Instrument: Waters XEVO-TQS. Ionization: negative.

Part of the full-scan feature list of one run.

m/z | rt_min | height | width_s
324.705 | 10.41 | 1.9e6 | 42
135.783 | 10.41 | 1.8e6 | 40
604.248 | 10.41 | 1.6e6 | 45
325.537 | 10.41 | 1.6e6 | 42
227.014 | 10.41 | 1.6e6 | 24
114.976 | 10.41 | 1.5e6 | 40
398.835 | 10.41 | 1.2e6 | 18
399.283 | 10.45 | 1.9e6 | 29
267.025 | 10.45 | 1.7e6 | 45
452.478 | 10.45 | 1.5e6 | 29
252.941 | 10.45 | 1.3e6 | 34
265.297 | 10.50 | 2.1e6 | 69
115.040 | 10.50 | 2.0e6 | 142
150.445 | 10.50 | 1.3e6 | 26
254.542 | 10.54 | 2.2e6 | 21
140.777 | 10.54 | 1.9e6 | 37
293.209 | 10.54 | 1.5e6 | 21
115.168 | 10.54 | 1.5e6 | 61
280.981 | 10.54 | 1.5e6 | 18
399.411 | 10.54 | 1.5e6 | 26
155.246 | 10.54 | 1.1e6 | 16
281.365 | 10.58 | 1.9e6 | 18
292.825 | 10.58 | 1.4e6 | 11
421.496 | 10.58 | 1.4e6 | 18
498.567 | 10.63 | 2.2e6 | 42
310.621 | 10.63 | 2.1e6 | 21
576.596 | 10.63 | 2.1e6 | 34
310.685 | 10.63 | 2.1e6 | 37
268.882 | 10.63 | 2.0e6 | 32
94.424 | 10.63 | 2.0e6 | 45
451.966 | 10.63 | 1.9e6 | 50
631.964 | 10.63 | 1.9e6 | 53
398.899 | 10.63 | 1.6e6 | 11
453.502 | 10.63 | 1.6e6 | 29
632.476 | 10.67 | 1.9e6 | 53
339.429 | 10.67 | 1.8e6 | 58
422.328 | 10.67 | 1.5e6 | 26
241.034 | 10.67 | 1.3e6 | 18
266.705 | 10.72 | 2.1e6 | 29
338.661 | 10.72 | 2.1e6 | 11
